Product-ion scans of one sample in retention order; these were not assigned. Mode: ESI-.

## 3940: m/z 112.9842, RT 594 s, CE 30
strong (>30%): 68.9944
medium (5-30%): 112.9838

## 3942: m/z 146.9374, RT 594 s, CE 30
strong (>30%): 87.9238 102.9475
medium (5-30%): 59.9586 71.1022 90.9323 103.9183

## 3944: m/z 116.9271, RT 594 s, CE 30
strong (>30%): 116.9277
medium (5-30%): 73.0279 99.9245
weak (<5%): 64.0856 99.0072

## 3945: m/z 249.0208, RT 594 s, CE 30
strong (>30%): 174.0223 175.0197 202.0172 203.0154 218.0315 219.0273
medium (5-30%): 84.0325 92.9184 101.0193 103.0000 106.1397 112.9840 131.0126 136.9079 147.9259 157.0081 161.0014 164.9961 179.7817 181.0089 182.9860 185.0029 188.9949 203.9460 204.9403 209.0024 221.0272 228.9907

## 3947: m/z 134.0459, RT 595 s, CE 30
strong (>30%): 134.0456
medium (5-30%): 71.9954 96.0656 107.0353 109.9942

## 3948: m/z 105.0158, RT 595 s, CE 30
strong (>30%): 61.3087 66.1028 70.3664 72.1899

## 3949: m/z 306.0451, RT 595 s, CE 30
strong (>30%): 174.0225 175.0197 288.0340
medium (5-30%): 130.0156 131.0124 173.0268 181.0066 201.0137 202.9935 218.0316 220.9836 244.0254 262.0388 263.0359 287.0403 289.0327
weak (<5%): 68.0013 109.8553 112.9840 152.9963 154.9919 170.9862 182.9860 219.0275 240.0513 243.0314 245.0237 266.9887

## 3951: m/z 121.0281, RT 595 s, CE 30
strong (>30%): 121.0284
weak (<5%): 65.9903 87.9271 108.0199

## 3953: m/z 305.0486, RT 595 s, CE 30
strong (>30%): 173.0276 174.0226 175.0200 287.0405 288.0338
medium (5-30%): 71.0573 129.0188 130.0157 131.0126 154.9919 181.0065 201.0146 220.9840 243.0314 244.0263 244.9837 261.0404 262.0393 264.9890 286.0420
weak (<5%): 158.9765 177.9034 192.9879 204.9914 216.9880 224.9977 240.9888 268.1427

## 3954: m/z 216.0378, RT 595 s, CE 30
strong (>30%): 216.0390
medium (5-30%): 86.0087 120.8959 170.8696 176.9953 194.9867 197.0037 199.0229
weak (<5%): 87.0054 117.0993 125.8722 130.0156 136.8898 152.9963 156.9895 157.8625 171.0307 171.8782

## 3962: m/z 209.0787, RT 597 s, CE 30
strong (>30%): 209.0797
medium (5-30%): 92.9940 125.0008 145.0072 181.0828
weak (<5%): 72.0731 87.9232 103.9183 141.0919 142.9914 160.9995 169.0079 183.0988 188.9949 197.0772 201.2193

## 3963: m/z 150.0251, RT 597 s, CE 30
strong (>30%): 104.0198 105.0160
medium (5-30%): 92.9269 122.9504 130.0156 130.9913
weak (<5%): 71.0607 78.9989 87.8841 90.9323 94.9247 101.1320 139.0246

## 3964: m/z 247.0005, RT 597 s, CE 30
strong (>30%): 112.9841 176.9977 202.0179 218.0311 247.0022
medium (5-30%): 68.9946 92.9941 94.9932 115.0196 130.0156 133.0080 134.9153 173.0272 174.0229 178.9909 186.9999 198.9962 200.0253 201.0216 203.0346 206.9880 209.0798 217.0330 219.0275 220.0301 226.9931
weak (<5%): 102.1134 216.0391

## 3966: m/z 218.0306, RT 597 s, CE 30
strong (>30%): 218.0316
medium (5-30%): 87.0053
weak (<5%): 68.9944 86.0087 99.9246 112.9840 115.9196 131.0126 135.0045 144.0318 145.0272 170.9862 172.0280 173.0247 178.9932 198.9989 200.0196 201.0164

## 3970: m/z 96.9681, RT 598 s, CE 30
strong (>30%): 78.9576
medium (5-30%): 79.9559
weak (<5%): 64.9874

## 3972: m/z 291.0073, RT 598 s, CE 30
strong (>30%): 186.9974 207.0046
medium (5-30%): 130.0156 131.0126 145.0289 166.9922 188.0008 204.9887 210.9824 218.0316 227.0119 230.9889 244.0263 250.9950
weak (<5%): 71.0068 78.9576 96.1210 97.8798 146.8786 150.0945 199.1961 217.0365 245.0237 271.0016 272.0668

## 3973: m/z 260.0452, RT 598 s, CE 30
strong (>30%): 129.0203 130.0157 217.0335
medium (5-30%): 131.0127 154.9919 216.0392 218.0319 220.9835 242.0355 243.0318 260.0437
weak (<5%): 90.9323 102.9475 128.0225 146.9377 174.9983 195.0048 198.9829 240.9888

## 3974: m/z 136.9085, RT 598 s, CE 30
strong (>30%): 92.9185 93.0332 108.8984
medium (5-30%): 106.1034 108.0199 109.1478 124.8934

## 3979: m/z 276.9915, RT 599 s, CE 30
strong (>30%): 130.0156 131.0125 145.0287 192.9879
medium (5-30%): 144.0318 212.9968 216.9910 232.0478 233.0427 236.9975 259.0398 276.9900
weak (<5%): 72.0505 125.0763 146.0112 162.9982 209.0798 256.9800 258.0422 261.9870 267.2289 272.7235

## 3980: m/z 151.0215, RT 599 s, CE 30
strong (>30%): 105.0161
medium (5-30%): 92.9278 104.0198 131.0126
weak (<5%): 94.9247 106.0382 114.1144 122.9504 136.0160 143.0125

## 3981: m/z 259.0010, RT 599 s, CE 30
strong (>30%): 102.9476 129.0201 130.0155 146.9375 154.9919 174.9978 216.0395
medium (5-30%): 128.0234 131.0126 192.9879 195.0048 198.9989 217.0335 218.9875 238.9929 241.0385 242.0355
weak (<5%): 50.9316 147.9412

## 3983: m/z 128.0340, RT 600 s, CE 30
strong (>30%): 128.0336
medium (5-30%): 51.2402 57.0249 61.1810 72.5133 83.4922 84.6053 103.4936 111.7357

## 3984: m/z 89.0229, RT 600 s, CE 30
strong (>30%): 89.0227
medium (5-30%): 59.0126
weak (<5%): 77.4445

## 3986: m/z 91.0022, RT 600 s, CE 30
strong (>30%): 50.6416 51.7735 53.3943 58.4796 60.2952 71.0471

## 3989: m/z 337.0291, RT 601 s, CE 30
strong (>30%): 146.9377 193.0085 213.0143 232.9829
medium (5-30%): 69.0189 70.9813 102.9475 166.9922 186.9975 190.9270 204.9887 217.0092 230.9889 252.9907 257.0073 290.1841

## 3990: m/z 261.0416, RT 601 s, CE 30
strong (>30%): 130.0156 131.0125
medium (5-30%): 129.0201 217.0335 218.0316 243.0314 244.0263 261.0403
weak (<5%): 90.9323 154.9919 216.0394 219.0274 220.9836 240.9888 242.0355

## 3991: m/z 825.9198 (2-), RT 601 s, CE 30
strong (>30%): 593.2717 796.4782 797.4811
medium (5-30%): 130.0859 174.1032 218.0926 309.1704 404.2676 462.1797 503.3298 594.2748 798.4858 1022.5376 1023.5308 1040.5502 1041.5620
weak (<5%): 127.0497 267.1460 319.1563 408.2363 452.2660 496.2506 536.3252 549.2787 595.2778 611.2841 819.3232 837.3438

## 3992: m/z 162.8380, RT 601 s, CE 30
strong (>30%): 162.8384
medium (5-30%): 118.9909
weak (<5%): 63.0307 92.9941 94.9940 118.0279 142.9914

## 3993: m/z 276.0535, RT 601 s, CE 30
strong (>30%): 130.0157 131.0128 145.0273 192.9882
medium (5-30%): 129.0202 144.0321 212.9964 216.9880 231.0488 232.0450 233.0443 258.0422 276.0502
weak (<5%): 143.0352 183.0025 190.9920 214.9948 231.8772 236.9975 259.0398

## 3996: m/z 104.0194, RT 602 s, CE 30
strong (>30%): 50.8308 54.4317 70.8527 76.0813 89.8628 94.8309

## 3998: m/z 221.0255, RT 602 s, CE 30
strong (>30%): 99.9246 103.9193 115.9195 118.8987 134.8932 174.0222 175.0194 176.9039 177.9123 185.8743 221.0244
medium (5-30%): 87.9238 89.0036 100.9317 112.9999 116.9277 131.0126 132.9585 137.0008 147.9020 154.9917 157.0081 160.9840 176.0189 180.9904 184.8788 192.9904 208.8931

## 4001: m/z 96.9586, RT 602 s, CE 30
strong (>30%): 78.9576 96.9586
weak (<5%): 70.8634 79.9559

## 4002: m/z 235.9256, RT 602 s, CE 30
strong (>30%): 103.9183 121.0284
medium (5-30%): 70.8985 87.9239 103.0003 146.9379 170.9862 176.9953 189.0344 194.9868 197.0037 214.9949 216.9880 218.0316 219.0275
weak (<5%): 94.9782 100.0507 104.9263 105.9347 122.9336 123.9443 133.0254 138.1795 145.0156 151.0162 152.9945 190.9270 206.9880

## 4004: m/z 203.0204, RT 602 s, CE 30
strong (>30%): 157.0138 158.0113
medium (5-30%): 129.0200 130.0157
weak (<5%): 99.9246 115.9197 116.9949 138.9997 154.9919 156.0182 159.9544 171.1009 174.0226 182.9860

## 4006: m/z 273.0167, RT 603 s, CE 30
strong (>30%): 169.0077 189.0141 212.9965 232.9830
medium (5-30%): 59.0122 70.9988 92.9941 129.0202 130.0156 142.9914 144.0318 149.0017 156.8869 166.9922 180.9881 192.9904 204.9887 208.9823 222.7609 228.8856 229.0105 229.8807 252.9907

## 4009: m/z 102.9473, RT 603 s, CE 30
strong (>30%): 57.0334 59.0126 70.8985 87.9240

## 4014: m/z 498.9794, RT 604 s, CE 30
strong (>30%): 353.0471 380.9907 408.9808 424.9751
medium (5-30%): 176.8949 228.1712 271.0779 345.0193 352.0422 354.0556 381.9882 409.9866 425.9832
weak (<5%): 89.0921 423.9805 458.0128

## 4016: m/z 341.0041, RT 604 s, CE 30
strong (>30%): 216.9883 236.9941
medium (5-30%): 146.9377 217.9919 218.2578 232.9830 237.9973 257.0034 260.9804 277.0109 280.9846
weak (<5%): 70.9189 96.0647 132.0385 139.0495 180.9881 214.9918 236.1313

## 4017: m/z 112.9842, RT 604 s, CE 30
strong (>30%): 68.9945
medium (5-30%): 112.9840
weak (<5%): 69.9978

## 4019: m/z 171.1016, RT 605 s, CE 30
strong (>30%): 126.8801 171.1008
medium (5-30%): 104.9947 142.9918
weak (<5%): 76.9766 92.9941 120.8947 124.9795 127.0742 127.8796 143.1749 153.0897

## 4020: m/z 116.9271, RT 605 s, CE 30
strong (>30%): 116.9265
medium (5-30%): 73.0279 99.9246
weak (<5%): 57.9162 59.0582

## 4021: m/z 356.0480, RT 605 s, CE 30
strong (>30%): 356.0481
medium (5-30%): 93.0333 210.9974 231.0062 273.0924
weak (<5%): 79.9559 81.9516 82.9593 94.0362 195.0436 204.9886 232.0079 232.9830 251.0100 274.0957 275.0970 289.0854 291.0911

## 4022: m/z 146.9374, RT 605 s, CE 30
strong (>30%): 87.9241 102.9475
medium (5-30%): 58.9576 90.9323 94.9282 103.9193 135.9198 142.9249

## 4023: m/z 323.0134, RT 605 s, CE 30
strong (>30%): 198.9991 219.0032 239.0112
medium (5-30%): 56.9698 78.9576 96.9677 146.9867 174.9561 178.9932 192.9879 214.9948 222.9819 239.9243 242.9883 262.9955

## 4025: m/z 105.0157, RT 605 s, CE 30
strong (>30%): 70.3648
medium (5-30%): 50.3326 51.3155 52.3363 61.8025 73.8710 82.8490

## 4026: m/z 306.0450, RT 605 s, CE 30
strong (>30%): 174.0225 175.0195 288.0341
medium (5-30%): 130.0154 131.0124 154.9919 173.0277 181.0066 202.9935 220.9845 244.0263 244.9837 261.0404 262.0385 263.0359 287.0396 289.0296
weak (<5%): 149.9202 182.9860 192.9879 201.0137 204.9914 218.0316 221.9872 223.0008 243.0314 266.9887 306.0490

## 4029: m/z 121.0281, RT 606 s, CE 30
strong (>30%): 121.0284
weak (<5%): 88.9566 96.8537 108.0199

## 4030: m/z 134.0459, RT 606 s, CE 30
strong (>30%): 134.0455
medium (5-30%): 69.4769 71.1825 92.0236 98.5222 107.0353
weak (<5%): 58.1283

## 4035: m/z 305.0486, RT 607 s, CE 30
strong (>30%): 173.0273 174.0226 175.0195 287.0396 288.0344
medium (5-30%): 130.0156 131.0126 154.9922 181.0065 192.9904 201.0137 220.9838 243.0314 244.0263 244.9837 261.0404 262.0393 264.9931 286.0420
weak (<5%): 118.9429 144.9908 167.0126 172.0301 217.0335 218.0316 219.0275 224.9977 240.9888

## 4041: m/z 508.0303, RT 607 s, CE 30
strong (>30%): 233.8965 288.9781 305.0054 317.0402 348.9919 361.0327
medium (5-30%): 71.8930 103.9183 145.9911 161.8774 186.9635 204.9608 217.9248 232.8886 242.9883 301.0331 306.0083 315.0274 319.0103 328.9710 332.9688 349.9962 362.0297 386.0639 413.0190 430.0479 503.9516
weak (<5%): 410.9726

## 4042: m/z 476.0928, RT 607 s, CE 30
strong (>30%): 167.9729
medium (5-30%): 58.9946 145.9911 229.1355
weak (<5%): 72.0749 102.0000 102.9842 123.9823 141.9928 148.9517 158.0603 168.9767 189.0295 217.0972 223.0166 267.0052 298.1558 324.0964 329.0955 396.2399 398.1169 402.0716 476.0934

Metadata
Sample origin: Homo sapiens
MS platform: Agilent 6545 QTOF
Preparation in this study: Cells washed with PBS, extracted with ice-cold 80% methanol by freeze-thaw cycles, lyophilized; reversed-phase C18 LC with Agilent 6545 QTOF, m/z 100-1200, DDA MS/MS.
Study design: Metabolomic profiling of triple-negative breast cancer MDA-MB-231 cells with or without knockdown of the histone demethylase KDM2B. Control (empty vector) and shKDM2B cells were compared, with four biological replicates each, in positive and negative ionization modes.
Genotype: control (empty vector)
Strain: MDA-MB-231
Extract: 80% methanol
Material: breast cancer cells
Data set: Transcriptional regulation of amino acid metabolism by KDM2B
